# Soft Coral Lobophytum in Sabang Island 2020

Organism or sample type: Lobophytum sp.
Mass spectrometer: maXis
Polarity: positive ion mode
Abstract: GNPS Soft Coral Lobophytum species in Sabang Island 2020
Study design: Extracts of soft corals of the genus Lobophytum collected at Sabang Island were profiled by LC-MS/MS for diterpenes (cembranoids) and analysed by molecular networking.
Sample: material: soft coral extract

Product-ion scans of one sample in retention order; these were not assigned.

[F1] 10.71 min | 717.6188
strong (>30%): 352.3120 416.3129
medium (5-30%): 108.0169 353.3151 398.3024 417.3160 418.3096
weak (<5%): 334.2971 715.5590

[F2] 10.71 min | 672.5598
strong (>30%): 352.3113 416.3133
medium (5-30%): 108.0176 334.3030 353.3152 417.3149
weak (<5%): 398.3008 418.3131 669.5754

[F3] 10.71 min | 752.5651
strong (>30%): 347.2088 361.2656 694.5422 752.5748
medium (5-30%): 93.0381 129.0246 149.1074 203.1615 269.2099 294.3048 307.2885 325.2013 348.2125 362.2729 387.2374 392.2914 393.2838 438.3050 447.2802 611.5385 695.5507 696.5316 749.5594 750.5608 750.6027 750.6457
weak (<5%): 79.0191 83.0507 184.0522 279.1433 330.2695 367.1618 375.2425 466.3184 469.3106 612.5475

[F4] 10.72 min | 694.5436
strong (>30%): 438.2958 694.5432
medium (5-30%): 374.2952 439.2997 630.5447 631.5468
weak (<5%): 152.0432 279.2163 375.2984 376.3085 440.2975 559.5058 614.5471 632.5505

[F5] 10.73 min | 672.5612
strong (>30%): 352.3120 416.3132
medium (5-30%): 108.0172 334.2988 353.3161 417.3147
weak (<5%): 90.0041 354.3169 398.3007 422.3017 669.5814

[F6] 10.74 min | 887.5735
strong (>30%): 591.2592 592.2621 609.2711
medium (5-30%): 531.2376 549.2461 559.2297 593.2635 608.2626 610.2745 869.5615 870.5701 887.5725
weak (<5%): 532.2397 548.2430 550.2518 560.2341 611.2738 884.6310 885.5635

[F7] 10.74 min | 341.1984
strong (>30%): 339.1810 341.1978
medium (5-30%): 109.0332 121.0321 121.0695 163.0491 173.1101 209.0606 297.3211 339.1258
weak (<5%): 225.0978 253.1596

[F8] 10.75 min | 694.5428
strong (>30%): 438.2954 694.5429
medium (5-30%): 374.2947 439.2984 630.5430 631.5466
weak (<5%): 152.0436 279.2161 375.2979 376.3062 440.2950 559.4995 614.5502 632.5495

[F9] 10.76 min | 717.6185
strong (>30%): 352.3122 416.3131
medium (5-30%): 90.0029 108.0170 349.1914 353.3146 369.3426 398.3032 417.3155 418.3130 715.5620
weak (<5%): 184.0538 334.3005 335.3028 350.1917

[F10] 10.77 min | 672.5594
strong (>30%): 352.3118 416.3122
medium (5-30%): 108.0176 147.0891 181.0634 197.0623 209.0632 263.2606 279.1084 334.2976 353.3141 355.1785 417.3145 422.3020 604.5304 605.5259 606.5327 612.5331 669.3292 669.5354 669.5806 670.4810 670.5595
weak (<5%): 149.1080 223.0765 264.2517 295.1360 297.1942 311.1306 341.2039 354.3197 357.1998 381.3497 398.3000 439.2095 669.4001

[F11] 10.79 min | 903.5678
strong (>30%): 538.2529 591.2608 625.2661 626.2679 903.5703
medium (5-30%): 503.2437 521.2531 531.2376 537.2444 539.2561 559.2301 563.2632 565.2423 566.2487 581.2735 592.2617 593.2632 607.2549 608.2584 609.2706 623.2861 624.2730 627.2712 628.2440 629.2313 631.2488 832.6324 869.5569 885.5560 886.5629 901.5856
weak (<5%): 504.2419 606.2521 833.6307 870.5587 887.5640

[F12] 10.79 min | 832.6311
strong (>30%): 832.6310
medium (5-30%): 829.6256 830.6295
weak (<5%): 104.0763 193.0631 195.0697 209.0604 210.1663 223.0780 235.0894 235.1118 291.1787 319.1469 327.1703 339.1848 355.1804 356.1865 373.2621 401.2262 417.1662 419.2444 421.2470 494.3004 513.4305 514.4300 523.2377 541.2393 553.2785 657.4944 745.6303 771.5304 773.5662 828.6375 829.5300 830.1035 831.1160

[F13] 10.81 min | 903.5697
strong (>30%): 591.2598 592.2637 625.2670 903.5683
medium (5-30%): 503.2414 531.2384 537.2391 538.2552 539.2620 559.2340 563.2648 565.2448 566.2478 593.2649 607.2542 609.2669 622.2776 623.2857 624.2846 626.2687 628.2402 629.2365 631.2548 869.5605 870.5635 885.5547 886.5610 901.5878
weak (<5%): 515.2418 521.2484 532.2386 564.2664 581.2723 608.2609 871.5678 887.5631

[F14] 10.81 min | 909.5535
strong (>30%): 631.2526 632.2546 909.5539
medium (5-30%): 537.2236 538.2256 555.2343 556.2367 581.2146 582.2200 587.2599 588.2654 613.2382 614.2429 628.2422 629.2392 630.2366 633.2599 905.5751
weak (<5%): 511.2477 599.2298 626.2692 906.5799

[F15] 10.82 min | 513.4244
strong (>30%): 513.4247
medium (5-30%): 256.2500 257.2506 283.2521
weak (<5%): 163.0492 177.0667 179.0467 197.0576 207.0770 228.2160 270.1210 282.2685 284.2553 356.3830 511.2644 511.4172

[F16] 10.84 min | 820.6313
strong (>30%): 820.6291
weak (<5%): 109.0730 128.1148 135.0896 146.9544 184.0504 224.1859 411.2466 496.3249 635.5461 636.5431 753.5545 759.5335 760.5314 763.5120 817.6019 817.6886 818.6113 818.7020

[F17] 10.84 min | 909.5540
strong (>30%): 631.2521 632.2532 909.5537
medium (5-30%): 537.2234 538.2271 555.2336 556.2416 581.2138 587.2630 588.2640 613.2408 614.2409 628.2416 629.2310 630.2339 633.2587
weak (<5%): 582.2156 609.2388 610.2370

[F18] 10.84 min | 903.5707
strong (>30%): 565.2419 591.2581 607.2540 609.2383 625.2636 628.2409 631.2523 903.5687
medium (5-30%): 503.2429 531.2360 537.2255 538.2515 539.2593 547.2304 549.2089 555.2347 566.2468 581.2178 581.2702 582.2834 587.2598 592.2579 608.2567 610.2350 613.2457 623.2802 624.2615 626.2698 627.2474 629.2305 630.2326 885.5534 886.5641 887.5483 901.5821 901.6838

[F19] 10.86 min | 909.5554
strong (>30%): 631.2521 632.2572 909.5547
medium (5-30%): 537.2234 538.2242 555.2352 556.2399 581.2156 582.2165 587.2604 588.2653 613.2440 614.2453 629.2281 633.2589
weak (<5%): 628.2460 630.2326

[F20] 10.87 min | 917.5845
strong (>30%): 551.2627 552.2679 639.2809 917.5840
medium (5-30%): 553.2720 607.2590 640.2853 830.5717 831.5804
weak (<5%): 579.2571 638.2725 641.2770 885.5615

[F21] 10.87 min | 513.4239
strong (>30%): 513.4245
medium (5-30%): 123.0138 256.2473 283.2504 284.2533 356.3811 511.2358
weak (<5%): 124.9930 181.0619 195.0408 207.0798 209.0295 209.0617 223.0750 235.1068 236.0733 237.0588 237.0936 255.0769 257.2509 258.2542 274.2576 291.1401 293.1284 295.1047 311.2789 325.1487 353.1213 383.1970 511.4013

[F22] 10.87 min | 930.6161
strong (>30%): 607.2538 885.5569 886.5582
medium (5-30%): 503.2420 606.2484 608.2579 887.5619 888.5668 930.6235
weak (<5%): 504.2400 520.2410 547.2300 564.2864 609.2615 651.3250 652.3110 927.7859 928.6387

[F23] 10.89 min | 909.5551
strong (>30%): 631.2527 632.2563 909.5547
medium (5-30%): 537.2253 538.2272 555.2348 556.2377 581.2135 582.2229 587.2626 588.2663 613.2415 614.2488 633.2573
weak (<5%): 511.2442 629.2332

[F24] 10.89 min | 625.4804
strong (>30%): 309.2070
medium (5-30%): 279.2156 310.2103 369.2314 565.4585 566.4620 622.0286 623.0311 625.4743
weak (<5%): 370.2346 540.0036

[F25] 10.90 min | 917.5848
strong (>30%): 551.2628 552.2693 639.2823 917.5886
medium (5-30%): 553.2695 579.2528 580.2632 607.2563 640.2900 641.2550 642.2641 831.5803 886.5635 915.6683 915.7407
weak (<5%): 207.0879 313.1573 399.0883 551.3809 554.2665 558.2507 565.2396 591.2558 608.2644 610.2710 626.2250 638.2805 639.3825 830.5868 885.5605 901.5490 903.5654 914.7484

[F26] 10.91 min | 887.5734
strong (>30%): 591.2596 592.2628 609.2703
medium (5-30%): 531.2374 549.2479 559.2324 593.2659 608.2628 610.2736 869.5627 870.5654 887.5729
weak (<5%): 532.2403 548.2407 560.2352 611.2777

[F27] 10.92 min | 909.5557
strong (>30%): 631.2527 632.2555 909.5542
medium (5-30%): 537.2236 538.2276 555.2350 556.2394 581.2169 582.2208 587.2614 588.2640 613.2416 614.2471 633.2575
weak (<5%): 628.2404

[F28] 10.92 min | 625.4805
strong (>30%): 309.2078 622.0267
medium (5-30%): 99.0133 279.2171 308.2816 310.2104 311.2121 369.2305 540.0065 558.0223 565.4565 566.4625 623.0332 625.4819
weak (<5%): 84.9920 95.0517 121.0736 123.0885 137.1052 223.0753 237.0958 297.1936 331.9434 372.2857 393.9568 477.9885 567.4592 623.4347

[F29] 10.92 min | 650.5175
strong (>30%): 586.5166 650.5154
medium (5-30%): 330.2664 394.2672 395.2711 587.5181
weak (<5%): 137.0553 331.2701 332.2829 348.2795 588.5259 647.4385

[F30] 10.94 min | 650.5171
strong (>30%): 586.5167 650.5164
medium (5-30%): 330.2667 394.2679 395.2742 587.5198
weak (<5%): 137.0550 331.2706 332.2834 333.2841 348.2819 396.2621 588.5226 635.4923

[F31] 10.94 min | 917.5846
strong (>30%): 579.2597 639.2809 885.5586 917.5855
medium (5-30%): 503.2425 521.2533 551.2668 552.2700 565.2452 566.2464 580.2640 606.2481 607.2538 608.2582 640.2864 641.2834 799.5577 800.5610 886.5627 887.5617
weak (<5%): 480.2472 504.2427 553.2736 581.2698 591.2576 638.2733 843.5418 858.5660 888.5677

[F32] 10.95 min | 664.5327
strong (>30%): 408.2859 600.5316 664.5334
medium (5-30%): 279.1103 344.2809 409.2904 601.5360 661.5369
weak (<5%): 83.0496 121.0312 136.0448 159.0933 173.1079 195.1550 221.1326 248.1829 249.1250 293.1248 309.1186 311.2830 335.1628 335.1972 345.2919 346.2915 351.1686 365.1406 373.2002 410.2860 422.2979 423.3015 602.5358 607.4794 661.4824 661.5816 662.4907 662.6080

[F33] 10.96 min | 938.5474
strong (>30%): 601.2295 602.2324
medium (5-30%): 555.1852 556.1920 573.2349 574.2357 603.2310 604.2304 628.2176 629.2252 630.2268 660.2428 661.2464 662.2455 879.5285 880.5334 938.5478
weak (<5%): 525.2122 631.2277 881.5328

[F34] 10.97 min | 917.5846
strong (>30%): 579.2599 607.2551 639.2819 640.2857 885.5579 886.5601 917.5840
medium (5-30%): 503.2410 521.2512 552.2714 553.2721 565.2436 566.2491 580.2651 581.2686 606.2483 608.2596 641.2892 799.5571 858.5690 887.5648
weak (<5%): 480.2507 504.2464 520.2449 522.2511 547.2319 551.2624 609.2634 638.2761 800.5591 859.5720

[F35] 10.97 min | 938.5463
strong (>30%): 601.2299 602.2322
medium (5-30%): 555.1854 556.1885 603.2311 604.2316 628.2162 629.2239 630.2244 660.2436 661.2468 662.2483 879.5311 880.5328 938.5459
weak (<5%): 525.2111 631.2260 881.5356

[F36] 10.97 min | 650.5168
strong (>30%): 394.2666 586.5164 650.5178
medium (5-30%): 321.1529 330.2645 332.2848 395.2745 587.5227 647.4345
weak (<5%): 136.0506 137.0328 147.0915 191.0878 197.0527 203.0884 249.0977 291.1432 295.1441 329.1410 331.2668 335.1653 348.2773 396.2671 535.4130 588.5308 635.4976 647.4920 648.3943 648.4736

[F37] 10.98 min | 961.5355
strong (>30%): 579.2218 623.2115 624.2147 651.2078 652.2095 682.2250 683.2286
medium (5-30%): 580.2255 581.2244 625.2136 653.2078 684.2289 685.2258 961.5382
weak (<5%): 582.2219 595.2206 626.2172 654.2086

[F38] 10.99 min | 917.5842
strong (>30%): 579.2590 607.2544 639.2817 640.2849 885.5577 917.5836
medium (5-30%): 503.2412 521.2512 552.2720 553.2750 565.2428 566.2457 580.2642 581.2679 606.2477 608.2584 641.2860 799.5553 800.5610 886.5602 887.5629
weak (<5%): 480.2480 504.2448 520.2454 547.2332 551.2632 609.2594 638.2732 858.5692 859.5730

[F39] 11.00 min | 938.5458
strong (>30%): 601.2287 602.2316
medium (5-30%): 555.1869 556.1878 603.2301 604.2319 628.2154 629.2245 630.2261 660.2429 661.2478 879.5321 880.5343 938.5443
weak (<5%): 525.2113 662.2449 881.5361

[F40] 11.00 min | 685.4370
strong (>30%): 685.4370
weak (<5%): 682.5957
